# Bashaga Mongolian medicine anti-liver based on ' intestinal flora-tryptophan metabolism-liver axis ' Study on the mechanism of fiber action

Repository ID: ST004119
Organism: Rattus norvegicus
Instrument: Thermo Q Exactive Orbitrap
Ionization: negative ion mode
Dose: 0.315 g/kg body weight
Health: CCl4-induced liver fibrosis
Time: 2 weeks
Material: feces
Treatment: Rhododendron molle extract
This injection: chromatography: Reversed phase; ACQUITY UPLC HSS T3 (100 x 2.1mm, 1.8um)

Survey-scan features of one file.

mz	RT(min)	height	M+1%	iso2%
212.987	6.87	3.8e4	-	-
149.912	6.90	3.7e5	-	-
103.919	6.90	3.4e5	-	-
556.349	6.90	2.7e5	29	-
193.910	6.90	1.9e5	-	-
255.822	6.90	1.8e5	-	-
621.400	6.90	1.8e5	-	-
537.325	6.90	1.7e5	28	-
336.859	6.90	1.5e5	-	-
324.846	6.90	1.2e5	-	-
481.353	6.90	1.1e5	35	-
325.238	6.90	8.9e4	-	-
205.839	6.90	8.4e4	-	-
249.849	6.90	7.8e4	-	-
178.833	6.90	7.5e4	-	-
363.254	6.90	7.4e4	-	-
567.389	6.90	6.3e4	-	-
136.909	6.90	5.9e4	-	-
539.394	6.90	5.6e4	-	-
491.374	6.90	5.6e4	-	-
127.869	6.90	5.4e4	-	-
297.827	6.90	5.2e4	-	-
215.868	6.90	4.8e4	-	-
314.817	6.90	4.7e4	-	-
480.377	6.90	4.7e4	-	-
663.444	6.90	4.7e4	-	-
198.808	6.90	4.6e4	-	-
529.283	6.90	4.0e4	-	-
232.858	6.90	4.0e4	-	-
369.264	6.90	3.7e4	-	-
262.858	6.90	3.6e4	-	-
338.859	6.90	3.5e4	-	-
685.364	6.90	3.5e4	-	-
555.299	6.90	3.4e4	-	-
234.855	6.90	3.3e4	-	-
213.916	6.94	5.1e5	-	-
490.353	6.94	4.7e5	35	-
493.353	6.94	4.2e5	34	-
467.337	6.94	3.3e5	-	-
239.903	6.94	3.3e5	-	-
642.466	6.94	2.9e5	-	-
222.829	6.94	2.7e5	-	-
224.826	6.94	2.5e5	-	-
209.948	6.94	2.3e5	12	-
240.902	6.94	1.9e5	-	-
587.322	6.94	1.8e5	-	-
538.187	6.94	1.6e5	-	-
219.845	6.94	1.4e5	-	-
441.301	6.94	1.3e5	-	-
307.856	6.94	1.2e5	-	-
427.285	6.94	1.1e5	-	-
193.815	6.94	1.0e5	-	-
144.922	6.94	9.7e4	-	-
176.836	6.94	9.7e4	-	-
484.316	6.94	9.4e4	-	-
221.842	6.94	8.5e4	-	-
125.872	6.94	6.6e4	-	-
244.896	6.94	6.4e4	-	-
243.196	6.94	5.9e4	-	-
257.212	6.94	5.5e4	-	-
472.274	6.94	5.3e4	-	-
258.916	6.94	4.8e4	-	-
249.892	6.94	3.8e4	-	-
521.257	6.94	3.6e4	-	-
231.943	6.94	3.5e4	-	-
326.903	6.94	3.3e4	-	-
473.363	6.98	4.6e5	-	-
224.908	6.98	4.2e5	-	-
345.210	6.98	2.8e5	-	-
207.918	6.98	2.8e5	-	-
323.222	6.98	2.6e5	-	-
102.947	6.98	2.5e5	-	-
237.222	6.98	2.2e5	-	-
249.149	6.98	2.1e5	-	-
180.918	6.98	2.0e5	-	-
517.298	6.98	1.2e5	-	-
614.331	6.98	7.9e4	-	-
213.882	6.98	7.6e4	-	-
488.310	6.98	6.2e4	-	-
178.915	6.98	6.2e4	-	-
467.283	6.98	6.2e4	-	-
320.886	6.98	5.4e4	-	-
308.864	6.98	5.3e4	-	-
188.932	6.98	5.0e4	-	-
353.849	6.98	3.3e4	-	-
501.321	7.01	2.3e5	26	-
723.380	7.01	1.8e5	38	-
549.344	7.01	1.5e5	-	-
383.241	7.01	1.0e5	-	-
207.836	7.01	7.0e4	-	-
218.876	7.01	6.0e4	-	-
179.841	7.01	4.3e4	-	-
500.312	7.01	4.2e4	-	-
453.301	7.05	5.5e5	-	-
501.283	7.05	4.7e5	30	-
333.207	7.05	2.3e5	-	-
393.265	7.05	1.7e5	-	-
405.265	7.05	1.3e5	-	-
129.975	7.05	1.0e5	-	-
451.306	7.05	1.0e5	-	-
226.823	7.05	1.0e5	-	-
114.933	7.05	9.4e4	-	-
341.233	7.05	7.4e4	-	-
356.047	7.05	6.9e4	-	-
100.932	7.05	6.1e4	-	-
655.442	7.05	6.0e4	-	-
159.886	7.05	5.9e4	-	-
201.905	7.05	5.4e4	-	-
161.913	7.05	5.3e4	-	-
192.928	7.05	5.0e4	-	-
142.867	7.05	4.9e4	-	-
309.207	7.09	3.8e5	-	-
429.301	7.09	1.6e5	-	-
343.195	7.09	1.0e5	-	-
524.278	7.09	9.2e4	-	-
643.470	7.09	7.6e4	-	-
431.280	7.09	6.6e4	-	-
643.322	7.12	5.3e5	-	-
347.223	7.12	3.0e5	-	-
616.304	7.12	2.6e5	-	-
535.273	7.16	6.2e5	-	-
500.278	7.16	4.8e5	-	-
459.312	7.16	4.5e5	-	-
126.904	7.16	2.1e5	-	-
136.862	7.16	1.7e5	-	-
521.330	7.16	1.7e5	-	-
901.494	7.16	1.6e5	-	-
525.380	7.16	1.4e5	-	-
839.601	7.16	1.4e5	-	-
497.294	7.19	6.4e5	31	-
532.212	7.19	6.4e5	28	-
160.024	7.19	6.4e5	-	-
873.546	7.19	6.1e5	37	-
132.867	7.19	5.8e5	-	-
121.028	7.19	5.6e5	-	-
187.941	7.19	5.6e5	-	-
135.970	7.19	5.4e5	-	-
511.273	7.19	3.1e5	-	-
626.332	7.19	2.4e5	-	-
460.082	7.19	2.3e5	-	-
392.081	7.19	1.9e5	-	-
453.322	7.19	1.8e5	-	-
432.056	7.19	1.8e5	-	-
517.315	7.19	1.6e5	-	-
481.181	7.22	5.6e5	-	-
863.602	7.22	4.8e5	-	-
553.318	7.22	4.6e5	-	-
639.447	7.22	4.6e5	-	-
885.502	7.22	4.2e5	-	-
489.215	7.22	4.0e5	-	-
134.864	7.22	3.2e5	-	-
499.309	7.22	2.4e5	-	-
365.164	7.22	2.3e5	-	-
492.235	7.22	1.8e5	-	-
377.200	7.22	1.6e5	-	-
735.445	7.22	1.5e5	-	-
853.619	7.22	1.5e5	-	-
508.200	7.26	5.8e5	-	-
873.471	7.26	3.2e5	-	-
451.241	7.26	2.6e5	-	-
900.490	7.26	2.6e5	-	-
875.602	7.26	2.5e5	-	-
489.194	7.29	5.2e5	-	-
457.257	7.29	5.2e5	-	-
516.150	7.29	5.1e5	-	-
576.187	7.29	3.5e5	-	-
518.147	7.29	3.4e5	-	-
571.196	7.29	2.2e5	-	-
699.379	7.29	2.1e5	-	-
544.250	7.29	1.7e5	-	-
556.120	7.29	1.5e5	-	-
603.342	7.33	5.6e5	-	-
552.127	7.33	4.7e5	-	-
559.197	7.33	3.2e5	17	-
527.260	7.33	2.6e5	-	-
539.215	7.33	1.7e5	-	-
637.140	7.33	1.6e5	-	-
153.899	7.33	1.5e5	-	-
145.861	7.33	1.5e5	-	-
521.242	7.33	1.5e5	-	-
293.176	7.33	1.4e5	-	-
536.207	7.33	1.1e5	-	-
239.128	7.33	1.0e5	-	-
825.623	7.33	8.9e4	-	-
337.205	7.33	8.2e4	-	-
526.178	7.33	7.6e4	-	-
479.374	7.36	3.4e5	34	-
191.854	7.36	2.0e5	-	-
487.343	7.36	1.6e5	-	-
551.304	7.36	1.3e5	-	-
309.171	7.36	1.2e5	-	-
193.815	7.36	1.0e5	-	-
185.865	7.36	9.9e4	-	-
265.217	7.36	8.7e4	-	-
179.841	7.36	6.7e4	-	-
557.351	7.36	4.9e4	-	-
460.313	7.36	3.5e4	-	-
124.890	7.40	4.2e5	-	-
186.897	7.40	4.0e5	-	-
475.343	7.40	2.5e5	28	-
174.955	7.40	2.3e5	-	-
212.884	7.40	1.6e5	-	-
163.928	7.40	1.5e5	-	-
166.891	7.40	8.1e4	-	-
341.233	7.40	7.4e4	-	-
356.047	7.40	6.6e4	-	-
363.254	7.40	6.2e4	-	-
224.803	7.40	4.9e4	-	-
161.875	7.40	4.6e4	-	-
208.936	7.40	4.6e4	-	-
224.908	7.44	4.9e5	-	-
213.916	7.44	3.4e5	-	-
847.608	7.44	3.2e5	-	-
103.919	7.44	3.0e5	-	-
601.247	7.44	2.6e5	-	-
635.226	7.44	2.6e5	-	-
616.157	7.44	2.5e5	-	-
239.903	7.44	2.5e5	-	-
180.918	7.44	2.5e5	-	-
293.248	7.44	2.2e5	-	-
618.153	7.44	2.0e5	-	-
501.321	7.44	1.8e5	34	-
536.322	7.44	1.8e5	-	-
197.889	7.44	1.8e5	-	-
188.894	7.44	1.4e5	-	-
511.363	7.44	1.1e5	-	-
364.252	7.44	1.0e5	-	-
637.227	7.44	9.2e4	-	-
474.262	7.44	9.0e4	-	-
393.266	7.44	8.9e4	-	-
464.346	7.44	8.1e4	-	-
178.915	7.44	7.7e4	-	-
362.875	7.44	6.6e4	-	-
209.118	7.44	5.4e4	-	-
497.348	7.44	5.0e4	-	-
328.052	7.44	4.9e4	-	-
359.224	7.44	4.8e4	-	-
188.861	7.44	3.6e4	-	-
222.913	7.44	3.5e4	-	-
555.298	7.44	3.5e4	-	-
533.348	7.44	3.3e4	-	-
535.328	7.44	3.3e4	-	-
295.227	7.47	3.7e5	-	-
441.301	7.47	1.4e5	26	-
191.945	7.47	7.1e4	-	-
568.368	7.47	5.6e4	-	-
146.960	7.47	5.3e4	-	-
431.280	7.47	5.0e4	-	-
285.207	7.47	5.0e4	-	-
705.433	7.47	4.7e4	-	-
211.946	7.47	3.3e4	-	-
479.338	7.51	3.5e5	38	-
457.334	7.51	3.0e5	32	-
433.296	7.51	1.9e5	-	-
606.341	7.51	1.4e5	-	-
162.019	7.51	1.2e5	-	-
337.238	7.51	9.1e4	-	-
225.926	7.51	8.6e4	-	-
437.269	7.51	8.1e4	-	-
448.315	7.51	8.1e4	-	-
321.243	7.51	6.1e4	-	-
332.174	7.51	4.5e4	-	-
281.132	7.51	3.8e4	-	-
535.273	7.55	5.4e5	34	-
540.330	7.55	2.7e5	-	-
149.912	7.55	2.4e5	-	-
423.296	7.55	1.3e5	-	-
457.296	7.55	1.3e5	33	-
193.910	7.55	1.3e5	-	-
461.290	7.55	1.1e5	-	-
324.846	7.55	1.1e5	-	-
297.827	7.55	5.2e4	-	-
561.252	7.55	4.6e4	-	-
491.301	7.55	4.5e4	-	-
449.363	7.55	4.4e4	-	-
198.808	7.55	4.3e4	-	-
314.817	7.55	4.0e4	-	-
155.896	7.55	3.8e4	-	-
353.848	7.55	3.5e4	-	-
291.160	7.58	1.2e5	-	-
341.269	7.58	9.3e4	-	-
527.303	7.58	9.1e4	43	-
579.262	7.58	7.2e4	-	-
596.171	7.58	5.0e4	-	-
351.184	7.58	4.7e4	-	-
158.977	7.58	3.3e4	-	-
469.295	7.62	5.2e5	33	-
277.144	7.62	2.2e5	-	-
449.163	7.62	2.1e5	-	-
402.268	7.62	1.4e5	-	-
398.089	7.62	1.4e5	-	-
449.291	7.62	8.2e4	-	-
621.400	7.62	8.0e4	-	-
417.264	7.62	5.3e4	-	-
405.264	7.62	5.3e4	-	-
432.069	7.62	3.9e4	-	-
554.332	7.62	3.4e4	-	-
521.294	7.65	5.2e5	36	-
477.358	7.65	4.8e5	33	-
491.338	7.65	3.8e5	30	-
520.265	7.65	3.4e5	-	-
552.203	7.65	2.9e5	-	-
396.092	7.65	1.8e5	-	-
537.255	7.65	1.6e5	-	-
502.294	7.65	1.4e5	47	-
371.152	7.65	1.3e5	-	-
445.332	7.65	1.2e5	43	-
525.288	7.65	1.0e5	-	-
120.897	7.65	9.7e4	-	-
123.901	7.65	7.7e4	-	-
423.111	7.65	7.7e4	-	-
647.362	7.65	5.8e4	-	-
146.024	7.65	3.9e4	-	-
564.332	7.69	4.8e5	36	-
725.396	7.69	4.3e5	35	-
333.204	7.69	2.8e5	19	-
699.380	7.69	2.2e5	36	-
403.285	7.69	1.3e5	-	-
411.147	7.69	1.1e5	-	-
436.087	7.69	1.0e5	-	-
487.306	7.69	9.9e4	29	-
535.363	7.69	6.3e4	-	-
188.932	7.69	5.7e4	-	-
438.084	7.69	5.5e4	-	-
519.369	7.69	5.4e4	-	-
508.355	7.69	4.8e4	-	-
308.864	7.69	4.7e4	-	-
460.277	7.69	4.2e4	-	-
427.285	7.69	3.4e4	-	-
112.998	7.69	3.3e4	-	-
323.222	7.73	3.8e5	23	-
587.322	7.73	2.9e5	-	-
257.819	7.73	1.8e5	-	-
557.312	7.73	1.8e5	-	-
537.325	7.73	1.3e5	-	-
241.180	7.73	6.0e4	-	-
519.242	7.73	5.3e4	-	-
476.310	7.73	4.9e4	-	-
389.236	7.73	4.8e4	-	-
225.149	7.73	4.4e4	-	-
373.238	7.73	4.0e4	-	-
335.223	7.73	3.4e4	-	-
279.233	7.76	5.2e5	15	-
224.826	7.76	3.2e5	-	-
493.317	7.76	2.6e5	26	-
255.822	7.76	1.9e5	-	-
176.836	7.76	1.2e5	-	-
237.222	7.76	8.1e4	-	-
157.862	7.76	6.3e4	-	-
251.201	7.76	5.9e4	-	-
569.405	7.76	5.4e4	-	-
251.846	7.76	4.8e4	-	-
262.858	7.76	3.8e4	-	-
248.921	7.76	3.8e4	-	-
534.116	7.76	3.7e4	-	-
197.910	7.76	3.5e4	-	-
209.948	7.80	2.0e5	-	-
219.845	7.80	1.6e5	-	-
178.833	7.80	9.5e4	-	-
463.379	7.80	8.0e4	-	-
244.896	7.80	7.4e4	-	-
259.816	7.80	6.8e4	-	-
952.594	7.80	6.7e4	75	-
180.830	7.80	3.7e4	-	-
222.829	7.84	3.1e5	-	-
480.309	7.84	1.2e5	36	-
608.317	7.84	1.0e5	-	-
180.899	7.84	1.0e5	-	-
161.849	7.84	4.9e4	-	-
163.912	7.84	3.7e4	-	-
536.113	7.84	3.4e4	-	-
499.273	7.87	2.8e5	30	-
240.902	7.87	2.2e5	-	-
291.196	7.87	1.2e5	-	-
457.296	7.87	1.1e5	-	-
226.823	7.87	1.0e5	-	-
365.269	7.87	1.0e5	-	-
505.317	7.87	8.4e4	-	-
136.909	7.87	7.9e4	-	-
439.285	7.87	7.8e4	-	-
249.848	7.87	7.7e4	-	-
217.865	7.87	7.5e4	-	-
537.379	7.87	7.3e4	-	-
454.306	7.87	4.8e4	-	-
766.568	7.87	4.3e4	-	-
454.325	7.87	4.0e4	-	-
431.246	7.87	3.6e4	-	-
341.195	7.87	3.5e4	-	-
511.272	7.87	3.5e4	-	-
507.332	7.91	4.1e5	27	-
580.328	7.91	1.7e5	38	-
257.212	7.91	1.3e5	-	-
535.309	7.91	1.2e5	-	-
361.238	7.91	1.0e5	-	-
453.300	7.91	9.1e4	-	-
537.343	7.91	6.5e4	-	-
299.259	7.91	4.9e4	-	-
598.299	7.95	3.3e5	23	-
549.252	7.95	2.3e5	-	-
493.301	7.95	2.3e5	-	-
